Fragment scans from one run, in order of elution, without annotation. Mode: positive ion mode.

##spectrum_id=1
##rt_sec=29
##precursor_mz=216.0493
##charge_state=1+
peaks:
50.9224 / 51
76.0760 / 95
97.0167 / 68
116.1068 / 129
127.9127 / 70
157.0262 / 76
216.0497 / 1000

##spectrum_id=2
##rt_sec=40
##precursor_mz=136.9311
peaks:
56.9652 / 773
82.1150 / 323
91.0544 / 426
109.0647 / 545
111.9686 / 471
118.9204 / 407
136.9307 / 1000

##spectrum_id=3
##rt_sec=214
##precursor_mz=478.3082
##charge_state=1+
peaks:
69.0273 / 40
374.4484 / 56
380.3306 / 588
398.3430 / 140
478.3074 / 1000

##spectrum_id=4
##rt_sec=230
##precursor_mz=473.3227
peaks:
70.0655 / 152
72.0809 / 198
84.0809 / 83
86.0962 / 111
120.0804 / 123
129.1017 / 125
180.1019 / 145
181.1049 / 113
226.9661 / 72
473.3231 / 1000

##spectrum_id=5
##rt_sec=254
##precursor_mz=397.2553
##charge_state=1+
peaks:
62.9213 / 55
69.0702 / 65
95.0856 / 116
109.1010 / 129
119.0863 / 70
379.3011 / 104
397.2562 / 1000

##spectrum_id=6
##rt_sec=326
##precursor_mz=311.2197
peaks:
69.0702 / 87
81.0699 / 109
93.0700 / 91
95.0855 / 92
107.0856 / 77
109.1011 / 72
127.0209 / 71
133.1009 / 63
141.0364 / 62
146.1044 / 67
147.1172 / 62
157.1044 / 98
171.1190 / 85
311.2174 / 1000

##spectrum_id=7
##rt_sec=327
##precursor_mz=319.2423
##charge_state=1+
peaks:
81.0701 / 77
86.0139 / 56
95.0857 / 144
105.0702 / 77
107.0858 / 67
119.0859 / 97
121.1012 / 119
171.1166 / 84
209.1327 / 183
211.1468 / 80
223.1482 / 144
225.1638 / 94
255.2099 / 92
319.2409 / 1000

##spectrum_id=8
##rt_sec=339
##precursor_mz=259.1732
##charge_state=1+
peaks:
67.0546 / 369
69.0702 / 598
71.0859 / 509
79.0540 / 313
81.0700 / 578
83.0856 / 1000
95.0855 / 797
97.1012 / 753
121.1006 / 458
174.8030 / 392
241.1959 / 436

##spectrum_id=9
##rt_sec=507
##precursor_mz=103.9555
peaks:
58.0656 / 94
62.9295 / 1000

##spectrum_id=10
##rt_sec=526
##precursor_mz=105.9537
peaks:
64.9276 / 1000
65.0264 / 176
66.0342 / 76

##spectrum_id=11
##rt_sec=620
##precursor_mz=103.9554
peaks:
55.6063 / 56
56.3298 / 53
56.5401 / 47
62.9295 / 1000

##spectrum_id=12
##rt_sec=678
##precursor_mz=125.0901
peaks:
51.3615 / 53
57.8290 / 71
91.1859 / 67
125.0903 / 1000

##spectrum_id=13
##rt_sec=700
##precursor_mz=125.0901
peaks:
72.9563 / 61
84.0446 / 66
125.0903 / 1000

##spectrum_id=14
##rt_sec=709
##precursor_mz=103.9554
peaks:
60.0812 / 159
62.9294 / 1000

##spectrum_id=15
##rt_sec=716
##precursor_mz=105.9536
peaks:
60.9869 / 59
64.9276 / 896
78.9972 / 156
97.0076 / 1000
99.0032 / 119

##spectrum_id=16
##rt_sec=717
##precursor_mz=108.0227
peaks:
67.9352 / 280
68.9430 / 45
85.0068 / 1000
86.0063 / 125
94.0120 / 130

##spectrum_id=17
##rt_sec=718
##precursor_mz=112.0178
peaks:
70.9420 / 746
71.9404 / 55
88.0042 / 119
88.9523 / 379
89.0019 / 1000
97.0094 / 58
98.0071 / 519
106.9628 / 77

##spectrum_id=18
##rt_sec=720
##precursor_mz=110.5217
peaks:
72.9373 / 48
77.9989 / 168
87.0040 / 1000
88.0041 / 199
96.0092 / 71
97.0094 / 77

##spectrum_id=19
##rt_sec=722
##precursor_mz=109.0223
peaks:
67.9352 / 286
72.9373 / 80
77.0012 / 103
77.9989 / 141
86.0064 / 847
87.0040 / 1000
90.9475 / 48
95.0116 / 78
96.0092 / 101

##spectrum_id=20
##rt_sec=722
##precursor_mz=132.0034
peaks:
62.9294 / 201
72.9373 / 1000
88.0042 / 545
89.0019 / 218
90.9032 / 304
90.9476 / 541
97.0094 / 316
98.0071 / 115
99.0032 / 279
108.9582 / 105
113.9636 / 600
115.9640 / 102
121.9660 / 184
122.0191 / 535

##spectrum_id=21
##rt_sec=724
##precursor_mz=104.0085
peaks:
60.9869 / 70
62.9294 / 354
78.9972 / 180
97.0076 / 1000
99.0032 / 87

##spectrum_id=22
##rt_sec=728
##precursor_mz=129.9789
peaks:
70.9421 / 62
77.9989 / 116
86.0063 / 68
87.0040 / 1000
88.9525 / 122
96.0092 / 101
97.0075 / 62
111.9683 / 47
113.9636 / 240
129.9787 / 34

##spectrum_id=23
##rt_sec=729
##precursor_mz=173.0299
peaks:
90.9032 / 95
99.0031 / 128
122.0191 / 686
131.9296 / 51
131.9741 / 64
132.0037 / 144
149.9401 / 267
149.9859 / 38
150.0140 / 1000
167.9510 / 35
173.0296 / 33

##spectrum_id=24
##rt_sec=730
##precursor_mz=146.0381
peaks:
62.9293 / 100
64.9276 / 109
90.9479 / 52
97.0077 / 200
105.9537 / 94
118.9672 / 184
119.9750 / 62
121.9660 / 336
122.0191 / 1000
122.9626 / 85
122.9696 / 207
123.0228 / 744
123.9642 / 798
124.0149 / 352

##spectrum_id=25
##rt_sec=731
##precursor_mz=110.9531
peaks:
51.9405 / 59
67.9352 / 72
69.9337 / 126
70.9420 / 153
72.9375 / 47
77.9989 / 115
87.0041 / 806
88.0042 / 1000
88.9522 / 68
90.9477 / 37
96.0093 / 95
97.0095 / 639
99.0134 / 43
106.0147 / 45

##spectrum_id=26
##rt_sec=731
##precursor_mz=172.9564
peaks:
90.9032 / 61
99.0032 / 107
113.9637 / 44
122.0191 / 554
131.9296 / 55
131.9740 / 59
132.0033 / 141
148.9772 / 30
149.9402 / 171
149.9862 / 31
150.0140 / 1000

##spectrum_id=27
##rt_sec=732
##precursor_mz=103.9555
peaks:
60.9869 / 76
62.9294 / 158
78.9972 / 176
97.0076 / 1000
99.0032 / 74

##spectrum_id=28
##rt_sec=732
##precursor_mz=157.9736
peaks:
78.9972 / 83
97.0075 / 387
106.9918 / 453
111.9679 / 44
115.9639 / 32
116.9613 / 47
117.9586 / 31
125.0024 / 1000
128.9508 / 35
129.9785 / 36
134.9724 / 32
146.9616 / 39
148.0181 / 40

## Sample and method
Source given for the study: environmental samples
Mass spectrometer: Q Exactive
Preparation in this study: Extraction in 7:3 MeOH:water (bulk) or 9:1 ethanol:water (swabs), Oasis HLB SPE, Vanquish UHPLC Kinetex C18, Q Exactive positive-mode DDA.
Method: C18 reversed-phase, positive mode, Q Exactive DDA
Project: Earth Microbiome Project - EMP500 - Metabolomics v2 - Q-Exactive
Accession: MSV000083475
